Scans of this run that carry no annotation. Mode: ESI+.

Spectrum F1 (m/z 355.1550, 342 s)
107.0975: 3.84 / 142.9396: 22.96 / 169.1956: 5.62 / 211.9018: 4.04 / 220.0947: 5.12
235.8549: 4.63 / 258.8359: 5.52 / 275.2007: 3.55 / 288.2389: 5.62 / 308.0303: 5.52
313.1582: 4.63 / 315.1258: 3.84 / 324.9235: 3.64 / 328.8682: 4.04 / 331.1950: 5.81
333.1405: 4.24 / 337.8518: 4.33 / 338.3504: 4.04 / 342.1535: 4.63 / 353.1627: 11.82
353.3278: 4.33 / 355.1523: 100.00

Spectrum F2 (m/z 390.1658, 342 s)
111.9911: 23.05 / 175.9201: 21.74 / 202.9657: 24.35 / 223.1359: 24.78 / 225.1502: 20.87
227.1342: 24.78 / 244.1631: 21.30 / 287.1848: 71.29 / 305.1957: 24.78 / 322.1474: 21.74
324.2518: 55.22 / 334.1187: 20.87 / 341.1316: 23.47 / 367.1443: 100.00 / 367.1982: 26.51
368.1460: 21.74 / 368.1710: 20.87 / 370.1675: 20.87 / 371.2512: 24.78 / 385.1587: 32.18
386.1642: 36.52 / 388.2687: 23.91

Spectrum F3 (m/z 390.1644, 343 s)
98.9732: 26.71 / 124.0146: 28.15 / 151.1060: 22.33 / 199.1635: 26.22 / 226.1579: 22.33
238.9928: 22.33 / 241.1481: 23.30 / 243.1604: 53.42 / 259.1517: 39.79 / 261.1777: 52.93
269.1813: 50.00 / 270.1914: 26.22 / 272.2063: 22.33 / 287.1861: 86.43 / 289.1951: 29.13
306.2132: 44.17 / 323.2226: 26.71 / 324.2546: 42.72 / 349.1359: 23.79 / 367.1480: 100.00
368.1581: 28.64 / 385.1508: 71.34

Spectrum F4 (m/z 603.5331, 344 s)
85.0947: 5.56 / 120.1010: 11.40 / 189.8033: 3.71 / 226.2161: 57.71 / 226.8823: 3.80
227.2168: 9.08 / 248.8295: 3.61 / 302.2685: 100.00 / 302.9722: 3.99 / 303.2688: 22.99
303.3323: 3.61 / 304.2755: 3.61 / 314.1901: 4.82 / 317.2045: 4.26 / 324.2477: 5.37
324.2855: 5.28 / 437.2316: 4.08 / 478.3147: 4.91 / 490.6640: 5.37 / 570.8368: 3.71
585.4412: 4.17 / 586.2740: 5.19

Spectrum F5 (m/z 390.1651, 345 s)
99.1218: 35.42 / 106.9906: 25.71 / 121.1128: 26.29 / 123.0091: 26.29 / 176.9492: 25.15
198.1910: 25.15 / 220.9828: 26.86 / 227.1493: 28.56 / 241.1523: 26.29 / 243.1648: 42.29
263.1672: 26.29 / 287.1886: 59.42 / 315.1324: 25.15 / 324.2544: 74.27 / 367.1470: 100.00
367.2043: 26.86 / 368.1450: 49.15 / 374.2542: 25.71 / 385.1532: 38.87 / 386.1629: 30.30
388.1670: 26.86 / 388.3473: 26.29

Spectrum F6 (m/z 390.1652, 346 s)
99.1199: 36.08 / 120.1062: 30.37 / 178.9545: 30.37 / 198.1827: 60.74 / 204.9687: 39.87
213.2214: 33.54 / 219.1488: 30.37 / 223.0851: 32.91 / 226.1613: 47.46 / 241.1557: 36.72
243.1627: 81.64 / 253.2162: 32.28 / 269.2520: 34.18 / 287.1898: 74.07 / 305.1970: 43.68
349.1383: 50.63 / 350.1427: 40.50 / 367.1482: 100.00 / 369.1699: 37.96 / 377.1611: 33.54
385.1597: 87.99 / 388.3425: 56.98

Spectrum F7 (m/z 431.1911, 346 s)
98.9753: 14.61 / 196.0995: 18.05 / 223.1482: 14.33 / 225.1541: 34.67 / 241.1526: 19.20
243.1632: 33.52 / 261.1762: 25.51 / 269.1813: 30.96 / 280.1923: 14.90 / 287.1925: 55.57
305.1975: 27.51 / 321.1419: 16.91 / 349.1340: 65.92 / 367.0863: 14.61 / 367.1426: 97.12
367.1928: 24.93 / 368.1552: 30.37 / 369.1431: 16.61 / 376.1498: 18.05 / 384.2002: 14.90
385.1577: 100.00 / 386.1558: 16.33

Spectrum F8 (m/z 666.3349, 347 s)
142.9366: 8.75 / 146.9328: 8.31 / 268.1661: 10.28 / 302.2254: 9.19 / 303.1597: 12.26
324.2540: 24.73 / 327.7982: 8.09 / 333.1419: 12.48 / 334.2064: 10.28 / 353.3020: 7.88
354.6678: 7.88 / 355.1549: 100.00 / 356.1514: 20.13 / 357.1501: 26.68 / 365.1314: 16.85
408.1193: 8.31 / 503.4287: 14.88 / 504.4304: 8.75 / 529.2838: 8.53 / 545.3546: 14.00
561.3510: 8.31 / 623.3409: 9.84

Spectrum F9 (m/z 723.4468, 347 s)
227.0175: 18.53 / 269.1114: 14.22 / 321.1526: 21.12 / 324.2498: 48.71 / 352.1217: 14.22
355.1519: 17.68 / 366.1305: 19.40 / 387.1844: 15.52 / 392.8837: 18.10 / 429.3169: 16.81
599.3201: 18.53 / 600.3820: 20.69 / 607.3318: 18.97 / 617.3915: 14.66 / 622.3433: 16.38
656.3152: 19.82 / 682.3138: 18.10 / 683.3083: 20.69 / 683.3532: 19.40 / 684.3154: 18.10
685.3095: 15.52 / 723.4510: 100.00

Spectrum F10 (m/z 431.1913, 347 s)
194.8565: 11.46 / 223.1423: 18.26 / 225.1556: 19.10 / 241.1502: 16.98 / 243.1681: 19.32
261.1753: 27.39 / 269.1745: 26.95 / 270.1855: 10.61 / 287.1891: 54.15 / 288.1956: 15.08
305.2023: 16.98 / 349.1323: 25.27 / 350.1342: 11.89 / 367.1469: 100.00 / 368.1455: 37.57
369.1377: 19.53 / 376.1690: 14.22 / 385.1634: 22.08 / 387.1505: 11.68 / 390.1643: 15.28
403.1882: 11.04 / 429.3993: 14.22

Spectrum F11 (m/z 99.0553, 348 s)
99.0548: 100.00 / 99.3120: 15.14

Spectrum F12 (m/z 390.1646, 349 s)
85.1039: 20.51 / 160.1337: 21.36 / 185.8863: 24.35 / 241.1497: 23.50 / 243.1617: 22.22
259.1570: 26.07 / 261.1693: 23.50 / 263.1994: 20.94 / 269.1843: 52.98 / 269.2465: 76.90
279.1509: 20.94 / 281.1916: 22.64 / 285.1710: 28.64 / 287.1879: 35.47 / 305.1985: 35.89
349.1378: 45.73 / 367.1465: 100.00 / 368.1483: 73.49 / 368.2643: 20.94 / 376.1488: 23.07
385.1586: 67.09 / 388.3399: 87.16

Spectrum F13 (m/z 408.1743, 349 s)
98.9753: 31.49 / 111.1131: 34.64 / 135.0771: 41.72 / 140.8918: 29.13 / 167.1040: 35.42
182.1148: 28.34 / 182.1524: 26.78 / 225.1423: 37.01 / 241.1407: 27.56 / 243.1612: 26.78
272.8270: 33.86 / 283.1460: 30.71 / 287.1905: 28.34 / 296.2388: 28.34 / 302.1628: 42.53
305.1989: 33.08 / 349.1299: 67.72 / 367.1483: 100.00 / 368.1478: 28.34 / 384.6638: 27.56
386.1583: 37.01 / 406.2406: 29.93

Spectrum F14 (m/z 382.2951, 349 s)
104.0770: 15.62 / 120.1058: 18.75 / 223.2542: 17.58 / 233.0805: 14.84 / 255.0802: 8.98
267.0758: 12.11 / 284.2448: 10.16 / 287.1915: 20.31 / 289.9398: 8.98 / 296.2928: 32.81
307.2698: 21.09 / 320.2903: 13.67 / 327.8302: 15.23 / 361.2638: 17.58 / 362.1640: 9.38
367.1549: 11.72 / 377.4002: 16.41 / 379.1796: 13.28 / 380.0049: 6.64 / 380.2294: 17.19
382.2928: 100.00

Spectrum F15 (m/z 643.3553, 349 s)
117.0866: 12.19 / 165.0918: 11.63 / 253.2134: 100.00 / 254.2135: 18.01 / 296.3039: 11.08
311.6677: 12.74 / 320.1764: 11.91 / 333.1677: 29.08 / 334.1805: 9.42 / 335.1693: 10.25
356.1747: 11.08 / 369.1885: 9.69 / 395.1454: 10.80 / 439.2678: 12.46 / 483.2909: 12.19
551.2966: 11.08 / 574.5352: 12.19 / 586.3272: 11.08 / 592.7740: 9.42 / 603.3333: 11.63
608.3707: 14.12 / 621.3010: 10.80

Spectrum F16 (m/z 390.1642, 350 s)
98.9832: 23.72 / 160.1318: 22.53 / 225.1500: 45.85 / 225.1840: 19.76 / 238.8792: 20.56
243.1308: 19.76 / 243.1552: 31.62 / 261.1790: 32.42 / 269.2481: 83.79 / 270.2519: 43.48
287.1886: 29.25 / 303.2320: 22.13 / 318.7793: 28.47 / 349.1322: 37.94 / 367.1443: 72.71
367.3641: 20.15 / 368.2147: 21.74 / 384.1101: 20.56 / 385.1568: 43.48 / 386.1619: 29.64
388.2339: 19.76 / 388.3416: 100.00

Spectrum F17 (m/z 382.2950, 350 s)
123.1149: 4.01 / 163.9541: 4.27 / 223.1324: 4.27 / 224.2479: 5.30 / 247.1727: 2.85
292.9889: 4.79 / 295.1205: 5.69 / 296.2942: 10.74 / 306.7644: 2.59 / 309.8480: 2.46
320.2903: 5.82 / 335.8514: 5.69 / 338.0382: 7.50 / 341.7453: 4.92 / 342.6687: 3.23
343.1512: 6.08 / 364.3284: 4.40 / 367.1697: 3.75 / 373.2504: 5.82 / 377.0255: 2.46
377.7905: 5.04 / 382.2921: 100.00

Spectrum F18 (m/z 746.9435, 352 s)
227.1970: 55.75 / 269.0917: 48.41 / 269.1700: 47.36 / 349.1793: 76.81 / 355.1472: 97.91
355.2447: 48.41 / 383.2494: 44.20 / 385.2572: 63.12 / 390.3723: 50.52 / 393.1589: 79.99
396.2414: 57.89 / 413.1722: 51.57 / 437.3085: 51.57 / 514.7743: 49.48 / 625.3693: 100.00
652.8596: 47.36 / 667.4118: 62.07 / 679.4194: 57.89 / 679.4849: 48.41 / 734.4666: 49.48
736.9481: 50.52 / 746.9353: 88.40

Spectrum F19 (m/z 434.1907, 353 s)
223.1334: 25.66 / 242.1455: 16.77 / 261.1693: 35.21 / 270.1888: 16.11 / 279.1838: 15.78
287.1898: 29.61 / 313.2042: 17.10 / 321.1476: 17.76 / 329.2180: 17.10 / 331.2168: 53.27
349.2496: 19.41 / 351.6772: 18.75 / 369.1493: 20.40 / 369.1622: 24.01 / 393.1625: 57.23
394.1704: 26.98 / 402.1712: 19.41 / 411.1721: 100.00 / 411.2108: 18.42 / 411.2505: 17.10
412.1810: 42.11 / 429.1858: 28.30

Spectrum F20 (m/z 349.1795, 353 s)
107.0810: 26.27 / 237.1884: 11.52 / 243.1679: 17.05 / 269.1730: 16.59 / 270.2443: 15.21
285.2078: 11.06 / 289.1410: 16.59 / 290.1497: 19.36 / 331.2672: 14.28 / 333.1668: 16.13
347.1893: 16.13 / 347.2491: 16.13 / 349.1767: 100.00

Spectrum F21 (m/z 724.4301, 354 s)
187.1057: 37.76 / 225.1451: 30.06 / 227.1970: 47.54 / 297.2357: 30.06 / 331.2600: 33.55
339.1836: 41.96 / 367.2496: 44.74 / 399.1788: 97.20 / 400.1856: 41.96 / 411.1901: 29.38
415.1600: 29.38 / 433.1534: 83.92 / 513.1146: 30.06 / 547.0875: 29.38 / 555.0666: 34.27
566.2841: 39.85 / 599.3727: 30.78 / 623.5684: 30.78 / 640.0453: 29.38 / 667.3608: 30.06
722.4500: 33.55 / 724.4301: 100.00

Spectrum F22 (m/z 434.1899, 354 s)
163.0487: 11.36 / 223.1403: 13.13 / 225.1506: 28.54 / 241.1459: 20.20 / 243.1613: 23.99
243.2145: 11.36 / 244.1583: 18.43 / 261.1735: 17.18 / 270.1866: 13.64 / 288.1989: 15.66
312.1945: 13.38 / 313.2016: 19.45 / 331.2144: 69.68 / 349.2274: 13.64 / 367.1430: 12.37
393.1627: 69.19 / 394.1636: 20.20 / 402.1700: 14.65 / 411.1691: 100.00 / 412.1723: 21.97
413.1685: 13.89 / 429.1800: 30.05

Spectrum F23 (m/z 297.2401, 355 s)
111.1131: 38.39 / 142.0817: 36.38 / 239.2390: 38.39 / 260.2521: 25.26 / 260.9970: 18.19
261.8910: 18.19 / 263.9388: 11.11 / 273.7311: 31.31 / 273.8167: 30.30 / 275.2534: 35.35
295.2057: 47.48 / 297.2374: 100.00

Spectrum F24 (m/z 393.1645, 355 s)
140.0667: 35.64 / 223.1383: 35.64 / 225.1512: 59.13 / 242.1549: 78.27 / 243.0687: 41.75
243.1612: 100.00 / 247.8830: 35.64 / 262.1807: 40.87 / 297.2424: 91.31 / 298.2482: 47.83
305.1954: 35.64 / 312.1875: 38.26 / 313.2119: 37.40 / 324.2104: 40.87 / 332.3216: 43.48
333.1415: 44.34 / 346.2751: 41.75 / 349.2252: 54.79 / 378.2429: 47.83 / 389.6690: 36.52
391.2397: 79.15 / 393.1588: 46.09

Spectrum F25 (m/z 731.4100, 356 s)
78.9800: 6.32 / 106.1057: 5.43 / 172.8238: 5.87 / 269.1830: 7.20 / 297.2419: 100.00
298.2400: 5.87 / 377.1975: 49.05 / 378.1990: 11.01 / 378.4288: 10.72 / 379.2122: 6.90
382.2921: 7.78 / 387.2350: 7.49 / 399.1717: 6.90 / 400.1802: 8.37 / 401.1668: 6.17
411.2549: 5.58 / 422.3886: 5.43 / 483.2561: 5.58 / 570.3195: 5.58 / 603.3188: 5.58
651.3359: 5.58 / 686.3820: 5.58

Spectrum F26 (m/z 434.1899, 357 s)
125.0800: 12.27 / 241.1558: 12.27 / 243.1674: 17.64 / 259.1523: 16.52 / 261.1710: 27.00
269.1800: 16.74 / 270.1722: 14.28 / 284.0432: 14.28 / 287.1882: 16.30 / 288.1990: 13.39
313.1994: 16.97 / 331.2161: 41.53 / 332.2257: 13.61 / 349.2209: 16.74 / 393.1595: 100.00
394.1662: 14.95 / 397.6673: 11.83 / 403.2472: 12.27 / 403.6786: 15.17 / 411.1697: 60.25
412.1753: 41.97 / 429.1847: 18.08

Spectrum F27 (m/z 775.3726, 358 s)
200.9920: 11.24 / 273.2933: 16.27 / 291.8900: 11.72 / 298.2409: 12.92 / 314.2040: 12.20
325.0952: 12.20 / 341.2691: 37.55 / 342.2701: 19.37 / 383.3066: 11.72 / 399.1775: 100.00
400.1855: 45.21 / 401.3683: 11.72 / 415.1516: 13.16 / 417.1475: 11.48 / 419.2831: 12.44
421.3381: 14.11 / 443.8016: 12.68 / 501.2315: 13.64 / 587.9457: 11.72 / 732.4509: 13.64
772.3485: 12.68 / 773.3463: 12.68

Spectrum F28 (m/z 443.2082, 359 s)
142.9357: 15.21 / 171.0501: 3.52 / 188.1053: 4.23 / 193.0669: 3.73 / 197.1560: 4.65
213.1628: 3.59 / 225.1509: 3.38 / 232.0883: 4.15 / 267.1404: 3.80 / 269.2412: 3.52
305.2228: 5.00 / 323.2473: 4.93 / 331.3104: 3.31 / 332.9051: 3.31 / 363.2472: 8.80
367.1959: 4.15 / 370.1096: 3.80 / 393.6597: 3.80 / 418.2109: 4.01 / 420.8646: 3.24
441.3321: 5.21 / 443.2041: 100.00

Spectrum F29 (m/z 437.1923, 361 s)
213.0500: 27.12 / 223.1385: 25.54 / 225.1586: 26.07 / 243.1640: 42.55 / 244.1783: 28.20
270.1759: 25.00 / 287.1828: 33.52 / 297.2375: 36.18 / 305.1956: 41.48 / 314.2045: 26.59
331.2141: 71.83 / 332.2320: 32.98 / 357.2282: 51.07 / 375.1454: 29.25 / 375.2412: 54.25
399.1783: 52.15 / 411.1698: 32.98 / 415.1736: 29.79 / 424.1891: 25.54 / 435.2712: 27.12
435.5078: 37.23 / 437.1858: 100.00

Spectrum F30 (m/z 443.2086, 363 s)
89.0604: 8.12 / 97.0987: 4.22 / 133.0875: 4.84 / 134.0897: 6.64 / 142.9509: 4.30
151.0915: 3.83 / 177.1119: 5.47 / 179.9794: 3.99 / 195.1239: 16.72 / 213.2330: 4.69
257.2398: 6.41 / 305.2165: 4.30 / 349.1608: 4.38 / 363.3107: 39.21 / 364.3155: 12.11
365.3658: 4.14 / 379.2302: 4.38 / 400.8354: 4.38 / 433.4144: 4.30 / 440.3278: 6.80
440.4110: 3.83 / 443.2051: 100.00

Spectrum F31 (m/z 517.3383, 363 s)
89.0569: 2.80 / 202.1021: 3.41 / 222.0169: 2.96 / 230.2352: 3.03 / 255.2298: 4.24
269.2484: 3.56 / 291.1435: 2.80 / 303.1076: 3.18 / 317.1553: 6.14 / 322.3190: 2.35
349.1645: 2.43 / 350.1165: 3.03 / 353.9714: 3.49 / 383.1560: 4.10 / 404.6591: 3.18
433.2695: 2.73 / 474.8852: 3.26 / 475.2970: 3.49 / 511.7870: 3.11 / 513.2369: 3.94
514.8105: 2.43 / 517.3346: 100.00

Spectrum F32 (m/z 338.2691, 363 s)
123.1150: 18.51 / 142.1269: 9.06 / 142.9385: 78.37 / 143.0198: 7.09 / 193.1965: 21.66
211.2057: 18.12 / 212.2206: 17.32 / 213.2184: 11.42 / 243.0720: 18.51 / 259.0089: 2.36
274.0341: 5.51 / 304.2791: 19.29 / 308.0445: 8.27 / 338.2694: 100.00

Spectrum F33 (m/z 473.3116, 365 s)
154.9318: 8.62 / 155.9932: 11.72 / 156.9809: 6.73 / 188.9988: 7.07 / 217.1483: 8.45
223.0881: 9.48 / 228.9123: 7.24 / 273.2413: 8.97 / 275.9141: 7.42 / 279.1944: 6.73
286.1777: 9.14 / 301.0544: 7.42 / 329.1931: 8.80 / 360.1762: 6.90 / 369.1469: 6.90
370.3362: 7.76 / 412.9267: 7.24 / 430.1909: 11.04 / 453.1359: 8.45 / 470.9710: 8.97
471.2386: 8.11 / 473.3122: 100.00

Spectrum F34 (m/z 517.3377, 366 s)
194.0325: 3.30 / 197.1896: 2.57 / 213.9797: 3.06 / 227.0590: 3.30 / 228.0191: 2.63
229.1196: 3.12 / 231.1259: 2.93 / 236.1572: 2.32 / 283.2529: 2.32 / 294.2360: 2.38
317.1559: 2.57 / 346.1935: 2.57 / 348.6550: 3.73 / 372.1827: 3.00 / 373.7306: 2.51
381.1725: 2.26 / 419.2710: 2.20 / 427.7844: 2.57 / 481.9142: 2.81 / 497.8001: 3.12
514.2368: 3.18 / 517.3338: 100.00

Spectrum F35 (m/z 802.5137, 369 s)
226.1524: 3.42 / 307.1587: 3.49 / 411.3093: 6.98 / 412.3085: 5.54 / 443.2171: 6.36
444.2177: 4.79 / 445.1991: 3.69 / 451.2935: 3.97 / 455.4761: 3.42 / 487.2303: 11.83
488.2289: 4.86 / 489.2268: 4.03 / 530.9279: 3.63 / 531.2598: 100.00 / 532.2596: 38.72
532.3321: 5.68 / 532.3954: 4.24 / 532.4642: 5.68 / 533.2621: 11.97 / 534.2540: 4.65
627.3149: 3.35 / 737.4785: 4.93

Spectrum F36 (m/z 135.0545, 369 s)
93.0037: 20.96 / 120.0275: 25.15 / 135.0530: 100.00

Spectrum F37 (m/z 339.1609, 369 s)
134.8786: 61.92 / 142.9384: 100.00 / 142.9437: 50.80 / 160.9479: 58.72 / 169.1285: 57.16
212.1483: 22.22 / 212.2207: 53.96 / 270.3233: 23.82 / 287.0486: 69.84 / 299.1561: 57.16
318.7549: 77.76 / 337.1059: 96.81 / 337.3151: 41.28

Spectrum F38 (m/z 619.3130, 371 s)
157.8916: 1.45 / 171.0738: 1.31 / 177.0536: 1.28 / 221.0636: 1.28 / 239.0857: 2.50
242.1147: 1.47 / 243.1201: 1.36 / 287.1527: 1.39 / 316.1464: 1.42 / 349.1806: 1.53
360.3458: 1.39 / 411.3194: 1.56 / 499.3571: 16.53 / 500.3626: 3.53 / 513.8405: 1.36
539.3662: 1.64 / 559.3862: 1.67 / 560.3885: 1.42 / 593.7236: 1.31 / 602.7766: 1.64
616.3783: 1.53 / 619.3104: 100.00

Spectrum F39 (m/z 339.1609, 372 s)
106.0852: 25.15 / 142.9395: 61.47 / 143.1458: 10.61 / 203.1296: 31.27 / 235.0950: 23.46
235.9649: 22.35 / 289.1649: 22.90 / 294.1271: 10.06 / 299.1626: 19.56 / 319.0351: 11.73
330.1788: 34.64 / 337.3110: 20.12 / 339.1568: 100.00

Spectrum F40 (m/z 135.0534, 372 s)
80.6609: 31.10 / 130.6119: 5.04 / 135.0546: 100.00

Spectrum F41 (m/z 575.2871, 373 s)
221.1406: 3.33 / 243.1222: 3.59 / 275.1976: 3.00 / 279.2229: 3.46 / 285.1376: 3.26
301.2679: 2.87 / 304.2375: 3.85 / 363.2487: 3.13 / 455.2701: 3.13 / 455.3397: 7.97
456.3352: 5.09 / 495.3358: 3.39 / 495.3912: 12.40 / 495.4533: 3.00 / 496.4060: 5.87
509.4321: 2.94 / 513.3436: 3.00 / 557.6005: 3.26 / 557.7649: 2.94 / 560.2806: 3.39
571.4031: 3.26 / 575.2842: 100.00

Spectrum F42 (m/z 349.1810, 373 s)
255.9070: 9.20 / 267.2483: 6.47 / 269.1864: 3.98 / 269.7479: 5.22 / 321.3058: 4.97
338.2726: 5.72 / 349.1788: 100.00

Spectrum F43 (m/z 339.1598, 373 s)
134.0022: 11.08 / 142.9400: 29.37 / 143.0650: 6.93 / 143.1626: 9.42 / 143.8702: 6.09
143.9370: 8.31 / 155.1026: 14.69 / 159.0810: 14.12 / 162.8534: 8.86 / 169.1258: 9.42
219.1193: 16.06 / 237.1151: 12.46 / 254.2616: 8.86 / 263.9455: 13.57 / 321.3093: 8.03
337.1031: 6.65 / 339.1590: 100.00

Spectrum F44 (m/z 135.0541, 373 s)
133.7261: 21.33 / 135.0540: 100.00 / 135.0934: 36.77

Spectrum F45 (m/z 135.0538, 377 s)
134.0137: 32.32 / 135.0056: 33.84 / 135.0534: 100.00

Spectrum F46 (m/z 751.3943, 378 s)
194.0494: 2.18 / 331.6805: 2.01 / 353.1562: 2.35 / 365.1426: 2.40 / 367.2791: 2.22
371.1596: 2.70 / 437.2280: 2.05 / 517.8024: 2.14 / 601.9521: 2.05 / 631.4373: 11.55
632.4346: 4.40 / 633.4481: 2.84 / 649.4614: 2.75 / 679.5267: 2.44 / 701.3604: 2.18
731.9681: 3.27 / 747.4487: 3.31 / 748.4512: 6.67 / 748.9888: 2.09 / 749.4507: 4.06
749.4974: 3.23 / 751.3906: 100.00

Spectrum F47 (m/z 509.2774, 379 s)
179.0947: 10.93 / 224.9605: 7.98 / 246.9354: 10.50 / 273.2150: 10.30 / 284.3289: 9.24
340.1591: 8.19 / 341.6942: 7.35 / 349.1683: 7.35 / 401.4728: 7.98 / 429.3210: 100.00
429.3928: 11.55 / 429.4940: 7.35 / 430.3195: 24.16 / 431.3170: 8.83 / 432.7026: 7.35
440.3318: 8.83 / 456.2105: 11.55 / 456.2445: 9.66 / 468.7206: 8.40 / 475.3014: 13.02
487.1071: 8.61 / 493.3911: 8.83

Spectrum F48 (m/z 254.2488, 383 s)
153.1520: 19.52 / 210.0473: 18.09 / 213.9276: 20.95 / 235.2079: 21.90 / 241.9941: 15.71
254.2471: 100.00

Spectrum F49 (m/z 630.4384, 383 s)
87.0469: 7.20 / 89.0625: 7.20 / 101.0918: 7.70 / 106.8898: 8.37 / 133.0875: 8.21
248.3030: 10.05 / 307.0887: 7.70 / 327.2039: 17.25 / 346.1422: 7.37 / 349.1905: 7.70
352.2809: 100.00 / 352.3567: 6.87 / 353.2824: 18.93 / 354.2800: 6.70 / 362.1832: 6.70
469.3278: 9.38 / 478.2283: 7.04 / 526.3455: 7.37 / 578.8676: 6.87 / 599.5779: 7.37
628.3509: 9.38 / 628.6901: 8.54

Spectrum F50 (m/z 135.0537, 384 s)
83.6935: 2.54 / 86.8801: 15.67 / 135.0543: 100.00

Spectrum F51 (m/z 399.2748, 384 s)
89.0610: 3.52 / 101.0719: 4.41 / 129.0523: 3.61 / 131.9748: 3.04 / 141.9635: 2.64
205.9801: 3.20 / 211.0576: 4.73 / 226.2153: 3.85 / 263.0901: 2.88 / 275.1846: 2.80
296.3048: 7.69 / 297.2980: 3.69 / 306.6779: 2.80 / 309.3062: 3.85 / 318.1729: 3.45
343.1518: 3.29 / 358.2164: 3.77 / 358.7361: 4.01 / 361.1719: 8.73 / 374.3662: 4.57
379.1860: 8.01 / 399.2734: 100.00

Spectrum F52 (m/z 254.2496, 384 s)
195.1816: 20.17 / 197.1091: 17.29 / 217.8759: 6.59 / 231.1144: 5.35 / 233.0414: 9.88
234.0688: 13.99 / 234.9368: 13.57 / 242.1769: 6.59 / 254.2495: 100.00

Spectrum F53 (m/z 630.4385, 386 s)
165.0870: 13.53 / 177.1332: 8.93 / 219.1136: 9.69 / 247.2013: 10.71 / 279.2112: 10.46
305.1647: 12.24 / 317.1165: 9.95 / 327.1965: 33.67 / 331.3005: 10.46 / 343.1518: 10.21
352.2823: 100.00 / 353.2862: 46.17 / 354.2945: 11.99 / 375.2055: 11.22 / 382.1798: 9.95
391.1355: 12.76 / 396.3012: 11.99 / 454.3012: 9.69 / 455.1791: 10.21 / 475.7311: 10.97
600.9282: 9.95 / 627.4097: 11.22

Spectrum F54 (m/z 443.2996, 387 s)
133.0852: 8.33 / 160.1338: 7.86 / 199.1245: 6.89 / 275.2668: 6.73 / 343.1846: 6.73
359.1690: 8.17 / 360.8748: 8.33 / 361.1544: 7.37 / 361.1846: 10.42 / 376.1226: 8.01
379.1721: 7.21 / 390.6868: 8.33 / 395.1575: 6.89 / 401.7397: 8.65 / 402.1970: 7.69
402.2581: 15.87 / 409.2087: 8.81 / 440.3347: 24.84 / 441.2127: 7.69 / 441.3327: 32.06
441.4216: 7.05 / 443.2986: 100.00

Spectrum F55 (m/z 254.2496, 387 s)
171.1363: 15.86 / 174.8771: 10.67 / 197.0279: 9.75 / 210.1281: 14.03 / 217.9315: 4.27
237.2162: 11.28 / 254.2507: 100.00

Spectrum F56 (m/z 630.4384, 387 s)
123.9661: 6.70 / 145.1230: 8.66 / 193.1196: 6.01 / 236.1086: 8.24 / 239.1038: 5.59
327.0818: 5.45 / 327.1902: 10.33 / 335.1340: 5.73 / 352.2223: 7.68 / 352.2823: 100.00
353.2867: 44.26 / 353.3297: 6.15 / 354.2859: 5.31 / 389.1826: 6.29 / 408.7341: 6.43
425.2713: 6.43 / 553.9807: 6.43 / 565.3669: 6.56 / 587.5032: 5.87 / 626.8363: 7.26
628.3731: 6.43 / 628.8705: 6.15

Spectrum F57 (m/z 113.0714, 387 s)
86.0590: 100.00 / 101.5062: 23.67 / 109.5130: 54.98 / 111.5160: 41.99 / 113.0705: 80.18

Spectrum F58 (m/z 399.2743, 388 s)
133.0988: 7.74 / 195.8793: 5.21 / 232.0893: 7.59 / 255.2264: 6.70 / 292.8051: 7.89
296.2985: 5.80 / 302.1490: 6.40 / 309.3126: 6.25 / 310.3208: 5.65 / 358.2280: 8.33
358.7375: 16.97 / 359.2366: 6.99 / 361.1655: 11.31 / 369.1656: 6.25 / 379.1789: 6.10
383.2803: 5.36 / 395.1374: 5.51 / 396.9977: 5.51 / 397.1854: 5.95 / 397.2434: 5.95
397.2887: 7.14 / 399.2716: 100.00

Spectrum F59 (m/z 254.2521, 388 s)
125.9826: 34.28 / 154.1256: 100.00 / 183.9137: 85.73 / 199.1103: 64.30 / 211.0341: 32.86

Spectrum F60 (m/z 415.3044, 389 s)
108.0195: 23.39 / 151.0914: 19.26 / 152.1027: 20.64 / 162.9751: 24.32 / 210.1884: 20.64
217.1129: 19.26 / 226.2103: 22.94 / 283.2622: 35.79 / 284.2615: 34.86 / 301.1359: 23.85
317.1620: 23.39 / 325.2246: 28.91 / 328.2156: 19.73 / 349.1805: 82.57 / 350.1775: 22.94
350.2316: 19.73 / 384.1841: 22.94 / 386.2882: 28.91 / 413.2460: 51.37 / 413.2907: 86.72
413.4033: 24.77 / 415.3031: 100.00

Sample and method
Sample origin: Homo sapiens
MS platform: maXis
Extract: ethanol-water (1:1)
Clinical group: healthy
Material: hand skin swab
Method: C18 reverse phase, ESI positive, maXis
Title: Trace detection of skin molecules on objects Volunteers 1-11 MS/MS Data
